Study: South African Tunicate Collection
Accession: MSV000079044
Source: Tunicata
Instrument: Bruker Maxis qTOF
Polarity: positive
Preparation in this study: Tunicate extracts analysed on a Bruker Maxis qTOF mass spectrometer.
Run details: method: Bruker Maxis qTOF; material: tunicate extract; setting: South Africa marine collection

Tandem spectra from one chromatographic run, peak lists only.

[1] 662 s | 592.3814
++++ (above 50% of base peak): [323.297	573.476	574.546	589.445	589.508	590.441	590.579	592.387]
+++ (15-50%): [145.099	175.150	262.108	280.115	299.062	300.061	304.119	313.196	321.317	324.295	336.176	344.175	355.066	436.349	462.243	574.487	575.466	576.405	576.512	589.558]

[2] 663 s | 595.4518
++++ (above 50% of base peak): [595.454]
++ (4-15%): [216.098	313.203	576.502	592.385	593.432	593.554]
+ (below 4%): [105.066	131.085	237.138	262.101	269.196	283.128	300.054	336.182	339.199	340.236	355.064	395.349	406.180	468.344	488.299	491.406	574.484	574.557	576.351	579.497	592.551]

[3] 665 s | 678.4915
++++ (above 50% of base peak): [320.148]
+++ (15-50%): [246.152	256.132	274.144	302.139	321.156	376.211	519.364]
++ (4-15%): [109.104	201.127	228.139	229.123	230.151	285.128	292.156	293.158	303.142	338.159	345.181	377.208	394.224	419.262	506.344	507.352	562.408	675.483	675.599	678.485]

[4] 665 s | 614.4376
++++ (above 50% of base peak): [614.440]
+++ (15-50%): [502.314]
++ (4-15%): [390.190	503.318]
+ (below 4%): [137.133	149.061	179.032	195.070	221.048	239.093	316.119	372.181	373.182	391.191	428.240	447.259	504.320	558.373	560.380	611.579	612.436	612.527	612.585]

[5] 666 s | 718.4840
++++ (above 50% of base peak): [718.485]
+++ (15-50%): [348.140	551.528	702.573]
++ (4-15%): [124.087	130.161	131.085	152.056	182.085	184.074	258.148	302.143	366.149	390.231	519.375	546.342	547.342	549.515	606.410	607.345	658.460	659.473	700.558	701.546	703.576	716.446	716.555	716.620]

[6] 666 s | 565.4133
++++ (above 50% of base peak): [565.417]
+++ (15-50%): [377.258	563.468]
++ (4-15%): [131.084	175.120	279.280	296.296	300.288	307.212	309.236	322.207	324.219	331.308	337.232	358.761	375.273	378.271	434.350	497.364	499.361	517.418	531.454	536.479	548.544	549.428	562.523	563.417	563.528]

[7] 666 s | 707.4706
++++ (above 50% of base peak): [707.469]
+++ (15-50%): [235.100	279.086	297.100	409.221	705.454]
++ (4-15%): [137.060	143.088	152.057	161.098	184.072	189.090	191.102	205.088	207.105	233.082	237.076	251.093	261.077	280.092	290.135	298.100	336.145	340.236	382.227	595.347	703.489	704.517]

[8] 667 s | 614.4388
++++ (above 50% of base peak): [614.442]
+++ (15-50%): [502.317]
++ (4-15%): [390.191	503.319]
+ (below 4%): [334.129	372.180	391.194	446.253	504.322	558.376]

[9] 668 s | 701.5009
++++ (above 50% of base peak): [701.505]
++ (4-15%): [246.153	256.130	274.146	302.139	320.148	375.188	376.174	459.317	460.322	488.300	528.326	588.344	589.383	590.390]
+ (below 4%): [207.106	265.106	321.150	416.203	431.253	461.317	487.319	505.317	615.439	640.457	641.459	645.435	669.429]

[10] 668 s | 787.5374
++++ (above 50% of base peak): [787.544]
++ (4-15%): [184.073	282.149	300.160	301.165	305.149	328.156	329.162	346.166	347.165	351.228	503.279	593.413	614.380	675.409	705.545	726.498	727.518	728.518	783.610]
+ (below 4%): [301.145	318.171	365.175	389.279	417.280	615.401	676.424	785.573]

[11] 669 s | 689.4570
++++ (above 50% of base peak): [689.462]
++ (4-15%): [149.100	152.059	163.157	205.081	221.116	235.135	249.113	251.094	281.136	283.145	309.137	369.322	417.271	577.334	578.336	626.435	629.440	685.500	686.457	686.565	687.256	687.384	687.459	687.480	687.492	687.578	687.639]

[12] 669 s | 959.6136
++++ (above 50% of base peak): [959.614]
+++ (15-50%): [614.434	647.449	899.593]
++ (4-15%): [119.067	171.153	192.101	237.110	335.191	392.263	416.211	417.203	440.231	450.224	502.317	589.511	615.432	619.394	648.449	649.442	705.483	706.462	877.610	878.629	900.596	903.640	904.595	956.721]

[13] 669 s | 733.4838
++++ (above 50% of base peak): [733.485]
+++ (15-50%): [561.340	673.465]
++ (4-15%): [184.075	279.085	449.215	562.343	621.359	674.469	730.524	731.526]
+ (below 4%): [233.081	251.092	261.073	297.099	333.149	431.205	450.220	491.219	509.234	510.238	603.349	618.396	619.399	622.360	675.464	729.517	729.642]

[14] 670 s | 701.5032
++++ (above 50% of base peak): [701.505]
++ (4-15%): [256.132	274.144	302.139	320.149	459.318	460.320	488.298	589.385	590.387]
+ (below 4%): [184.075	229.122	246.150	263.257	321.153	347.198	403.249	431.252	432.239	487.315	489.305	528.335	591.373	593.328	640.454	641.455	663.407	699.579]

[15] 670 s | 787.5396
++++ (above 50% of base peak): [787.542]
++ (4-15%): [184.074	300.163	301.162	305.150	328.154	346.167	545.354	593.410	675.421	705.544	706.536	727.523	728.523]
+ (below 4%): [272.162	277.157	283.153	301.142	306.209	323.156	519.345	615.388	676.427	726.484	729.529	732.557	752.520	785.610]

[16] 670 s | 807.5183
++++ (above 50% of base peak): [805.507	807.521]
+++ (15-50%): [184.075	311.116	747.498]
++ (4-15%): [247.096	249.109	265.108	275.093	287.092	291.092	293.101	294.112	328.152	333.097	374.155	392.172	393.171	495.348	635.374	689.420	690.426	691.437	745.486	746.495	803.558	804.532	805.673]

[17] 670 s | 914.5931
++++ (above 50% of base peak): [914.595]
+++ (15-50%): [855.577]
++ (4-15%): [131.087	185.063	400.174	418.189	483.302	570.294	683.444	742.463	743.446	794.555	795.556	802.472	803.474	854.573	856.580	859.566	884.630	910.654	911.614	911.636	911.653	911.725]
+ (below 4%): [176.137	184.080	437.186	912.633]

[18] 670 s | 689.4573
++++ (above 50% of base peak): [689.460]
+++ (15-50%): [309.136	523.495	577.336	686.467	687.479	687.537]
++ (4-15%): [152.059	174.111	229.145	235.144	246.936	251.098	253.071	285.298	402.195	412.745	474.359	533.341	541.510	547.474	626.434	674.635	681.543	686.528	687.514	687.609	687.620]

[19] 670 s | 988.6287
++++ (above 50% of base peak): [988.634]
+++ (15-50%): [985.635	986.621]
++ (4-15%): [386.194	393.152	414.193	432.202	433.201	449.221	488.265	647.454	925.614	928.618	929.607	984.675]
+ (below 4%): [339.126	375.188	376.142	385.200	394.158	404.209	450.208	866.567	869.585	872.574	926.586	927.624	984.791]

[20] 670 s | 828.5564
++++ (above 50% of base peak): [828.560]
+++ (15-50%): [768.543]
++ (4-15%): [184.073	185.080	194.157	312.140	361.104	397.106	427.242	544.302	548.314	559.488	561.515	601.475	656.418	658.407	661.390	669.436	716.438	717.444	728.484	769.548	795.586	824.706	825.599	826.513	826.646	826.707]

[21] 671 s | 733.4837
++++ (above 50% of base peak): [733.486]
+++ (15-50%): [561.340	673.465]
++ (4-15%): [184.076	261.076	279.086	297.095	449.215	450.220	562.347	618.395	621.361	674.468	730.523	731.525]
+ (below 4%): [152.059	233.082	235.096	305.171	337.092	365.193	431.205	509.236	622.365	629.486	675.468	676.472	729.521]

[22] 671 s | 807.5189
++++ (above 50% of base peak): [805.506	807.522]
+++ (15-50%): [184.076	293.102	311.111]
++ (4-15%): [247.095	257.178	265.104	275.092	283.113	291.088	293.171	305.099	309.106	351.106	367.177	374.162	392.169	635.375	636.380	687.487	745.484	747.504	748.509	749.505	803.660	804.531	805.662]

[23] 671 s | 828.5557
++++ (above 50% of base peak): [828.559]
+++ (15-50%): [768.537]
++ (4-15%): [171.122	184.075	211.062	217.086	297.099	301.146	328.154	333.331	374.162	477.318	520.391	544.289	559.482	656.417	657.411	716.435	769.544	770.561	825.553	825.638	826.694]
+ (below 4%): [185.077	335.112	346.173	425.690	825.679]

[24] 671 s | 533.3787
++++ (above 50% of base peak): [533.382]
++ (4-15%): [95.084	147.094	159.097	191.180	226.103	266.176	309.137	318.786	421.260	489.814	530.406	530.547	531.347	531.392	531.435	531.496	531.557]
+ (below 4%): [97.078	123.120	181.112	182.115	192.184	254.091	287.185	378.299	469.346	519.438]

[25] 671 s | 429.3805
++++ (above 50% of base peak): [429.383]
++ (4-15%): [135.093	157.099	200.163	207.150	345.325	427.356]
+ (below 4%): [68.914	114.128	137.065	147.124	149.017	149.112	159.130	192.127	217.974	221.157	239.136	247.184	281.195	316.290	317.286	330.301	347.337	387.344	394.307	410.885	427.249]

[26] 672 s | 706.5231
++++ (above 50% of base peak): [706.527]
+++ (15-50%): [279.090	297.098	336.141	438.285	482.278	594.401	702.509	703.507]
++ (4-15%): [184.074	233.084	234.149	244.135	251.090	280.157	306.135	324.142	326.159	327.166	353.147	370.147	392.280	409.220	436.262	483.276	551.279	557.485	663.421]

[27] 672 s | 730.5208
++++ (above 50% of base peak): [561.336	673.464	730.521]
+++ (15-50%): [184.074	279.087	297.099	449.212	562.341	618.397	621.358	674.468	728.512]
++ (4-15%): [187.077	207.103	233.081	251.093	261.074	262.253	280.090	417.300	488.260	489.273	491.223	509.239	619.398	622.365	651.485	675.468]

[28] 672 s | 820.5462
++++ (above 50% of base peak): [820.545]
+++ (15-50%): [184.071	323.114	374.194	420.201	476.264	759.499	760.520	816.566	817.567]
++ (4-15%): [259.099	260.096	277.113	287.089	305.100	338.153	374.167	390.181	402.191	421.206	431.270	477.266	504.282	536.270	647.372	757.540	761.531	818.559]

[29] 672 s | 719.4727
++++ (above 50% of base peak): [719.475]
+++ (15-50%): [394.226	702.577]
++ (4-15%): [152.056	184.070	210.075	247.064	265.067	330.136	348.146	372.215	506.350	507.355	534.274	546.342	547.349	551.533	552.524	567.524	568.514	607.344	608.354	609.361	658.463	663.402	703.587	715.520	716.506]

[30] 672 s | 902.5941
++++ (above 50% of base peak): [902.597]
+++ (15-50%): [349.127	899.598	900.591]
++ (4-15%): [122.096	285.113	303.123	304.130	321.137	331.121	367.137	377.193	388.175	405.189	406.188	407.195	423.203	519.287	673.405	733.411	825.582	839.571	840.571	841.566	842.569	843.581	845.536	846.559]

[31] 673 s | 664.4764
++++ (above 50% of base peak): [664.479]
+++ (15-50%): [278.137	380.207	440.228	552.352]
++ (4-15%): [187.117	232.130	252.168	260.126	262.144	279.139	306.138	324.132	334.204	336.217	381.212	396.235	398.223	441.235	446.326	492.335	507.368	553.352	661.468	661.573	661.617	662.480	662.611]

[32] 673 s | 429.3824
++++ (above 50% of base peak): [429.383]
++ (4-15%): [105.070	112.114	129.064	135.097	152.056	153.048	163.120	198.152	207.151	247.178	283.203	301.270	316.286	332.313	346.327	364.309	373.315	391.113	419.869	427.365	427.814]
+ (below 4%): [192.122	233.170	344.322	360.302	412.409	427.733]

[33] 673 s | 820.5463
++++ (above 50% of base peak): [820.544]
+++ (15-50%): [184.073	420.199	476.259	648.399	759.509	760.513	816.555	817.559	818.550]
++ (4-15%): [259.100	306.106	323.109	356.186	360.174	374.197	375.197	392.174	431.265	477.273	514.312	533.347	588.382	647.375	649.395	761.530	817.659	818.608]

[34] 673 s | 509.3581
++++ (above 50% of base peak): [509.359]
+++ (15-50%): [195.065	469.328	470.330]
++ (4-15%): [157.104	187.151	219.176	257.190	257.248	324.205	335.358	381.269	395.350	397.239	398.232	419.838	467.377	503.831	506.388	507.325	507.392]

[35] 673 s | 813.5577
++++ (above 50% of base peak): [813.558]
+++ (15-50%): [644.414	753.543	754.547	811.581]
++ (4-15%): [184.073	297.104	305.149	321.102	323.112	337.119	351.181	395.180	463.303	486.385	492.306	532.287	563.376	631.486	641.413	705.550	734.561	755.535	756.535	757.552	788.573	810.524	810.602]

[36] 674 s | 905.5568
++++ (above 50% of base peak): [902.597	903.596	905.561]
+++ (15-50%): [303.123	349.130	842.567]
++ (4-15%): [285.114	309.132	314.178	321.135	331.119	342.173	350.130	360.184	367.140	370.167	377.197	405.187	406.188	673.395	733.420	785.521	786.510	843.577	845.539	846.544	901.594	901.719]

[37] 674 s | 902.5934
++++ (above 50% of base peak): [902.594]
+++ (15-50%): [349.129	899.595	900.591]
++ (4-15%): [285.111	303.123	321.134	331.118	360.183	378.197	388.177	405.188	406.188	423.205	789.473	790.470	839.577	840.576	842.576	843.580	845.541	846.543]
+ (below 4%): [257.117	309.135	342.174	367.139	785.516	841.572]

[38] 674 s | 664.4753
++++ (above 50% of base peak): [664.478]
+++ (15-50%): [278.139	440.228	661.464]
++ (4-15%): [131.083	232.130	234.148	252.120	260.132	262.141	279.141	280.145	290.211	306.143	316.189	334.196	336.220	372.248	380.205	394.222	398.215	441.234	452.290	492.334	506.345	552.351	553.356	662.479]

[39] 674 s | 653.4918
++++ (above 50% of base peak): [653.496]
++ (4-15%): [214.122	261.076	279.085	297.096	325.265	326.269	371.244	372.246	430.129	650.458	651.473]
+ (below 4%): [116.073	171.119	199.117	207.106	233.085	298.106	312.299	331.317	359.295	390.364	394.351	398.281	427.230	478.396	606.508	650.550]

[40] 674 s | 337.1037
++++ (above 50% of base peak): [337.104]
+++ (15-50%): [335.332]
++ (4-15%): [121.104	224.129	256.260	320.295	321.323	335.184	335.297]

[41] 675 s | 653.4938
++++ (above 50% of base peak): [653.496]
++ (4-15%): [233.080	279.087	297.098	298.094	371.242	650.466	651.502]
+ (below 4%): [122.100	122.118	161.095	169.171	215.060	223.146	280.093	326.278	329.195	337.102	346.305	369.223	369.333	372.243	606.515	649.885	650.562	651.407	651.447	651.581]

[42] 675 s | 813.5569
++++ (above 50% of base peak): [813.560]
++ (4-15%): [184.079	259.093	277.154	287.091	288.159	290.213	303.088	349.177	360.147	362.157	421.249	489.297	601.415	641.412	642.396	644.405	701.436	703.437	704.409	708.570	753.534	754.538	756.537	786.536	810.543	810.594	811.585]

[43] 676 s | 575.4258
++++ (above 50% of base peak): [575.427]
+++ (15-50%): [295.187]
++ (4-15%): [131.084	231.182	237.145	407.336	458.418	533.382	538.474	540.518	556.449	557.511	559.458	560.534	561.469	572.458	572.553	573.452	573.567]
+ (below 4%): [307.309	423.260	463.296	473.384	475.308	498.490	555.566	557.433	572.379]

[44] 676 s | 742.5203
++++ (above 50% of base peak): [742.522]
+++ (15-50%): [152.057	184.075	299.061	577.555	593.540	630.396	631.407	728.594	729.603]
++ (4-15%): [153.053	247.100	257.134	281.048	295.092	300.058	301.073	359.025	403.836	500.262	504.101	578.551	612.385	615.442	727.593	738.653	739.579	740.597]

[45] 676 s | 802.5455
++++ (above 50% of base peak): [802.549]
+++ (15-50%): [184.074	237.109	293.174	743.534	745.482]
++ (4-15%): [175.072	229.092	245.083	263.092	265.108	268.112	272.167	275.085	279.159	293.106	309.101	310.111	310.305	311.114	367.161	685.453	690.448	742.519	747.490	799.547	800.541	800.652]

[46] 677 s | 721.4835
++++ (above 50% of base peak): [719.469	721.485]
+++ (15-50%): [267.087]
++ (4-15%): [152.056	175.077	177.094	193.087	203.071	219.064	221.082	239.092	249.077	285.096	348.145	549.339	549.517	551.281	551.531	567.519	605.407	607.341	609.355	661.459	662.473	702.579	703.587	718.571	719.580]

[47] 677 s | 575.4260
++++ (above 50% of base peak): [575.430]
+++ (15-50%): [295.187	559.456	573.402	573.451]
++ (4-15%): [121.076	159.102	228.183	237.159	252.122	253.175	296.207	297.162	303.885	307.318	309.295	354.191	369.325	445.344	491.392	533.374	534.385	539.497	561.553	561.932	572.426	572.560	573.563]

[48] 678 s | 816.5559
++++ (above 50% of base peak): [816.555]
+++ (15-50%): [259.097	277.106	305.104	323.113	759.499	813.559	814.553]
++ (4-15%): [265.107	283.121	287.094	306.107	324.113	361.162	362.158	379.172	380.179	445.252	644.407	647.372	648.371	703.427	707.390	753.538	756.536	757.548	758.547	760.499]

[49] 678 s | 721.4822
++++ (above 50% of base peak): [719.468	721.483]
++ (4-15%): [150.095	152.057	157.064	181.049	221.079	239.094	247.058	249.075	265.071	267.087	268.094	285.096	311.108	348.143	547.316	549.337	551.526	552.535	607.346	661.462	662.464	663.398	702.577	703.573	718.476	719.560]

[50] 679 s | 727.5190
++++ (above 50% of base peak): [727.521]
+++ (15-50%): [184.073	700.511]
++ (4-15%): [147.079	149.056	152.055	163.116	185.081	193.086	205.135	266.144	379.222	386.302	406.193	504.268	515.382	517.393	563.226	588.388	615.387	701.510	702.527	704.510	706.545	711.603	723.497	724.447	724.672]

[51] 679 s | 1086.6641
++++ (above 50% of base peak): [1086.671]
+++ (15-50%): [1083.702]
++ (4-15%): [360.206	384.190	401.204	404.212	421.252	424.207	442.224	470.222	471.213	544.285	559.356	604.301	734.484	786.580	800.091	967.645	1026.657	1027.654	1028.678	1029.669	1082.752	1084.707	1084.823]
